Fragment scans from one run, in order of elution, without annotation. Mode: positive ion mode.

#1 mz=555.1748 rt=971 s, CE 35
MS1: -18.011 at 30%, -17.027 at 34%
355.1655: 8
356.1648: 14
370.9330: 35
371.9710: 100
407.0780: 9
420.9378: 7
422.3930: 11
427.3229: 4
445.8903: 4
447.3922: 6
457.3878: 9
462.0759: 8
466.8314: 8
482.7428: 5
497.3416: 5
499.3654: 6
508.1412: 11
509.0800: 15
509.7120: 4
512.0057: 5
513.3751: 12
517.9891: 5
520.0440: 14
524.1340: 4
526.7593: 8
531.0914: 11
533.6385: 10
534.7492: 23
536.8640: 28
537.7210: 18
540.0163: 27
542.5767: 18
544.3895: 7
546.2853: 7
548.4540: 22
549.1153: 7

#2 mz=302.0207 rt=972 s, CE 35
246.0064: 2
260.7947: 100
278.0472: 1
278.7548: 24

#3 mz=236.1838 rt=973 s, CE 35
86.1191: 39
151.0942: 8
166.0974: 100
221.1833: 3

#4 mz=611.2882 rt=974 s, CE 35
174.1701: 2
175.1244: 1
192.1885: 1
195.0578: 12
196.1333: 7
224.1955: 3
236.1397: 6
237.1520: 3
337.3491: 2
338.2812: 1
349.3242: 1
365.3195: 6
366.2653: 12
367.2400: 3
368.2731: 7
369.1900: 9
370.1262: 2
381.2487: 2
397.2583: 40
398.2488: 100
399.2555: 14
405.1766: 1
414.2717: 2
435.2994: 3
436.2581: 9
437.1775: 14
438.1202: 2
448.2311: 38
449.2117: 92
450.2986: 19
561.2770: 2
578.2498: 31
579.2556: 8
581.2130: 2
592.2965: 3
593.2435: 4

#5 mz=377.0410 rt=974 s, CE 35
307.9642: 32
308.9632: 100

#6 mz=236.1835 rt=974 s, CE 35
151.1588: 10
166.0832: 100
221.2080: 4

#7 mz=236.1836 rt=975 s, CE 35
86.1234: 40
151.1029: 8
166.0910: 100
221.1382: 4

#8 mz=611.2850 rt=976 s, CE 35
174.1484: 3
175.1096: 2
192.1665: 2
193.1394: 1
195.0938: 17
196.1641: 6
224.1846: 2
236.1168: 6
237.1844: 4
336.3530: 1
337.2446: 2
349.2718: 2
365.2826: 8
366.2607: 12
367.1905: 5
368.1534: 7
369.2624: 13
370.3081: 2
381.2051: 3
397.2530: 45
398.2385: 100
399.1862: 23
435.3513: 3
436.2914: 8
437.2121: 11
438.2641: 2
448.1777: 50
449.1768: 98
450.1831: 26
561.2087: 2
577.4382: 3
578.2387: 28
579.2870: 11
592.4446: 4
593.3262: 4
594.2564: 2

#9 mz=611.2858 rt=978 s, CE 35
195.0636: 15
196.1982: 7
224.2182: 2
236.2406: 5
237.2385: 4
336.1180: 1
337.2855: 2
338.2725: 1
348.2260: 1
349.4141: 2
354.1757: 1
365.2349: 7
366.2505: 11
367.2661: 4
368.2445: 7
369.3442: 8
370.3223: 2
381.3036: 2
397.2889: 42
398.3044: 98
399.3265: 15
414.3279: 1
434.2387: 2
435.1513: 3
436.2138: 7
437.2152: 12
438.2934: 2
448.2385: 40
449.2454: 100
450.2326: 22
577.7226: 7
578.3237: 24
579.3755: 9
581.2409: 1
592.2878: 4
593.2911: 6

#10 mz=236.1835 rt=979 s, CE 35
151.0420: 8
166.0901: 100
221.2052: 4

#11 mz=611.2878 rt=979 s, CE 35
174.1607: 2
175.1552: 1
195.0753: 15
196.1596: 5
224.2299: 2
236.1275: 6
237.1125: 4
289.2831: 1
334.1865: 1
337.2736: 2
338.2814: 1
349.1909: 2
355.1260: 1
365.2064: 5
366.2330: 12
367.2684: 4
368.2479: 7
369.1964: 9
370.2142: 3
381.3509: 2
397.2863: 42
398.2378: 93
399.3036: 20
414.4051: 2
434.2039: 2
435.3385: 4
436.2427: 8
437.1961: 13
438.3173: 3
448.2306: 41
449.2135: 100
450.2596: 22
578.3063: 28
579.3058: 9
592.2303: 3
593.2856: 4

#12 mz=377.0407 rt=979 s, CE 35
308.0058: 33
309.0507: 100
361.0284: 1

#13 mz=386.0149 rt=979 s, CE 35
337.9791: 11
339.0232: 13
349.9508: 73
351.9748: 5
353.0044: 80
354.9653: 46
355.7076: 4
356.7989: 2
367.0408: 10
367.7810: 52
369.2639: 2
370.3616: 26
370.9906: 100
371.9260: 4
372.8416: 5

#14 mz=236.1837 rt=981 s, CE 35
86.1256: 38
87.1347: 21
151.0704: 9
166.0857: 100
221.1576: 3

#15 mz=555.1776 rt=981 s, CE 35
301.2264: 4
307.1722: 6
355.2784: 18
356.2128: 12
370.9245: 53
371.9582: 100
407.2254: 11
408.7848: 18
421.2073: 4
424.1863: 5
426.3044: 12
443.3180: 10
446.4432: 4
461.9310: 12
464.9656: 5
467.6870: 34
475.0868: 5
482.0194: 11
498.8161: 9
503.7714: 8
508.8472: 27
510.5227: 9
511.4420: 16
519.2842: 14
520.0844: 14
526.1978: 9
527.1760: 10
531.6568: 9
536.2482: 16
537.1006: 37
538.1823: 11
539.7596: 19
541.1271: 12
542.8077: 34
543.4329: 8
548.1086: 30

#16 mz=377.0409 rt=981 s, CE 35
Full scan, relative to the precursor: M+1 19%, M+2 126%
307.9640: 30
308.9672: 100

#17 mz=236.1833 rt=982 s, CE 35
86.1210: 41
151.1748: 8
166.1881: 100
221.1641: 3

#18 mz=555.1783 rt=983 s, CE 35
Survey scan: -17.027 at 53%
223.1081: 7
355.1284: 20
356.0654: 25
370.4443: 8
371.0450: 64
372.0204: 100
386.8530: 9
407.4142: 15
424.1877: 10
440.9796: 14
451.7464: 8
458.2393: 13
469.1849: 14
469.9238: 10
478.9484: 13
482.3061: 8
483.3236: 8
489.8451: 14
508.6060: 16
510.8500: 7
516.0164: 6
519.7355: 35
524.6999: 20
525.8777: 13
527.2310: 21
529.0407: 10
529.9622: 7
531.4791: 13
533.4130: 9
534.7015: 13
537.1142: 55
538.1357: 19
539.8947: 15
540.7043: 17
542.7349: 30
548.3193: 33

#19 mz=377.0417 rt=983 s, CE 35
308.0496: 35
308.9868: 100
361.0463: 1

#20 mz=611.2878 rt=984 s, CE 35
193.2190: 2
195.0978: 14
196.1862: 7
224.0473: 2
225.1618: 2
236.1396: 6
237.2582: 3
336.1215: 2
337.3104: 2
338.2449: 2
348.2688: 2
354.3267: 2
365.2324: 7
366.2129: 13
367.2417: 3
368.2301: 5
369.2576: 9
370.2806: 3
381.3402: 3
397.2452: 42
398.2358: 100
399.1833: 25
414.3457: 2
435.2554: 4
436.1558: 7
437.1020: 17
438.1614: 3
448.2010: 47
449.2094: 98
450.2250: 27
561.4632: 2
577.5215: 3
578.2422: 28
579.2949: 13
592.4844: 2
593.4808: 4

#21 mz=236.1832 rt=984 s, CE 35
86.1408: 40
87.2269: 22
151.1497: 9
166.1145: 100
221.0059: 4

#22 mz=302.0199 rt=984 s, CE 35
246.0663: 2
260.7798: 100
278.7599: 28

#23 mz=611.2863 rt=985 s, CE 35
174.1521: 2
175.1738: 1
192.2275: 2
195.1184: 13
196.1065: 6
224.1438: 3
236.1369: 6
237.2153: 4
336.2447: 2
337.2520: 2
338.2477: 2
349.1956: 2
354.3350: 1
365.2894: 6
366.2385: 14
367.2540: 4
368.2057: 5
369.1547: 11
370.2371: 2
381.3312: 1
397.2567: 43
398.2576: 98
399.1909: 15
434.4282: 2
435.2807: 2
436.2214: 9
437.2001: 14
438.2427: 2
448.1956: 39
449.2280: 100
450.2746: 20
561.1605: 2
578.3126: 31
579.3260: 8
592.2328: 3
593.3198: 5

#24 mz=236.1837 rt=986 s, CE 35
151.1536: 9
166.0866: 100
221.1253: 4

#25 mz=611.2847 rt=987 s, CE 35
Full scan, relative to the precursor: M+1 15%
174.1519: 2
175.1167: 1
195.0809: 12
196.0468: 7
224.1547: 2
225.2138: 2
236.1306: 6
237.1271: 4
276.2484: 1
337.1648: 3
338.2320: 2
349.2367: 2
365.2328: 5
366.2120: 12
367.2407: 3
368.2448: 6
369.1777: 8
381.3417: 1
397.2369: 41
398.2264: 96
399.2072: 16
405.2711: 1
414.3606: 2
435.2911: 3
436.2296: 6
437.1890: 11
438.2861: 3
448.2009: 41
449.1935: 100
450.2194: 18
577.5472: 3
578.2891: 28
579.2634: 7
581.2278: 1
592.2803: 3
593.3168: 4

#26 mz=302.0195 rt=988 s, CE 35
246.0201: 2
260.7899: 100

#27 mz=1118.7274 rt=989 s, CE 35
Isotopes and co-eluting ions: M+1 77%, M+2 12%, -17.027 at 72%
768.1984: 100

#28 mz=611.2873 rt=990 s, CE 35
174.1374: 2
192.2286: 1
195.1678: 14
196.1949: 6
224.2027: 2
236.1722: 7
237.2418: 4
336.2880: 1
337.2789: 2
349.2831: 2
365.2249: 5
366.2988: 12
367.3307: 3
368.2739: 5
369.2369: 10
370.3807: 2
381.2531: 2
397.2897: 46
398.2985: 99
399.2892: 16
404.1956: 1
414.2315: 1
434.1897: 2
435.1741: 3
436.2305: 7
437.1752: 13
438.2585: 3
448.2471: 42
449.2249: 100
450.2488: 19
561.3409: 2
577.3211: 2
578.2764: 33
579.2822: 8
592.3758: 4
593.3077: 4

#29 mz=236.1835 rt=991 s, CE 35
86.0986: 35
151.0971: 7
166.0689: 100
221.1065: 4

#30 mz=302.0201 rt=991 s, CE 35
245.9468: 3
256.1312: 1
258.1840: 2
260.7992: 100
284.2745: 1

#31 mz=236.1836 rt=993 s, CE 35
151.1712: 9
166.1087: 100
221.2070: 4

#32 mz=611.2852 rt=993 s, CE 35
174.1508: 2
192.2437: 2
195.0681: 13
196.0927: 7
224.1705: 1
236.1244: 7
237.1610: 4
337.2396: 2
338.3135: 1
349.2350: 2
354.3030: 1
355.2770: 1
365.2538: 6
366.2455: 12
367.2715: 4
368.2216: 6
369.2000: 10
370.3133: 1
380.1961: 1
381.2545: 1
397.2616: 41
398.2620: 99
399.2713: 14
414.3591: 1
435.2084: 2
436.1974: 7
437.1915: 14
438.2624: 3
448.1671: 44
449.1955: 100
450.2774: 19
561.3571: 2
578.2465: 33
579.3191: 7
592.2521: 3
593.1635: 4

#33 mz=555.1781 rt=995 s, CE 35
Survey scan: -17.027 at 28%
223.2409: 6
354.7415: 9
355.4396: 11
356.1312: 13
368.8046: 6
370.8473: 45
372.0233: 100
427.1761: 8
437.9056: 7
461.0505: 8
464.4456: 6
467.1278: 12
468.2264: 5
481.8123: 7
492.4730: 5
503.4423: 6
508.9713: 17
511.0741: 10
511.7709: 17
516.7782: 5
518.1107: 6
519.2632: 7
519.8767: 8
521.6274: 5
522.5195: 7
524.7071: 5
526.4295: 7
532.1175: 11
536.0267: 11
537.0642: 21
538.0626: 21
539.9083: 7
541.1906: 5
542.8693: 22
546.0784: 8
548.4868: 19

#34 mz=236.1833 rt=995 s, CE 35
151.1409: 9
166.1195: 100
221.1683: 4

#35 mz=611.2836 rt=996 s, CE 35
174.2219: 3
192.1381: 2
195.1086: 13
196.1566: 6
224.1172: 2
236.2255: 6
237.1730: 5
334.2186: 2
337.3801: 2
349.2565: 2
354.1052: 2
365.2054: 6
366.2389: 13
367.2648: 4
368.2318: 5
369.2947: 10
370.2802: 3
381.1025: 3
397.3186: 54
398.3061: 96
399.2711: 21
414.2136: 2
434.3038: 2
435.2717: 2
436.1948: 8
437.1705: 15
438.2736: 3
448.2539: 46
449.2336: 100
450.2218: 20
561.2400: 2
577.5836: 3
578.2990: 31
579.2715: 10
592.4398: 3
593.2335: 5

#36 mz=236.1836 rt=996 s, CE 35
151.1706: 7
166.0606: 100
221.2375: 3

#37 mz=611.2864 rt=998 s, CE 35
174.2120: 2
175.1280: 1
195.1739: 12
196.0992: 5
224.1225: 3
225.2155: 1
236.1259: 5
237.1430: 3
334.3237: 1
337.1661: 2
349.2186: 2
354.3271: 1
355.2794: 1
365.2443: 6
366.2634: 11
367.2483: 3
368.1569: 6
369.2197: 10
381.2107: 2
397.2747: 44
398.2819: 100
399.2623: 15
405.3553: 2
414.3052: 1
435.2001: 2
436.2422: 8
437.2165: 14
438.2252: 2
448.1978: 45
449.2185: 96
450.2185: 20
561.2321: 2
578.2584: 36
579.4061: 9
592.3227: 4
593.2095: 4

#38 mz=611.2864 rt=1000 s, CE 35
174.0749: 2
195.0811: 12
196.1385: 7
224.1635: 3
225.0794: 1
236.1703: 8
237.2524: 5
238.2171: 1
337.1491: 3
355.2883: 1
365.2542: 4
366.2430: 12
367.2082: 3
368.2377: 7
369.2115: 8
370.2202: 2
381.3243: 2
397.3394: 51
398.2814: 95
399.2385: 23
405.2316: 1
413.4292: 2
414.2810: 3
434.3021: 1
435.4612: 4
436.2557: 5
437.2094: 16
438.2792: 3
448.2537: 50
449.2272: 100
450.1832: 26
578.2729: 31
579.3437: 12
592.1136: 4
593.2065: 8
594.2491: 1

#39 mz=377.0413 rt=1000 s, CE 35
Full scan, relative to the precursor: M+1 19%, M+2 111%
308.0059: 34
309.0010: 100
335.8334: 1
361.0050: 3

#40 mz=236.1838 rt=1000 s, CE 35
151.0824: 9
166.1236: 100
221.1808: 5

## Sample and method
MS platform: LTQ-FT (Thermo Fisher Scientific)
Run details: blank injection
Study: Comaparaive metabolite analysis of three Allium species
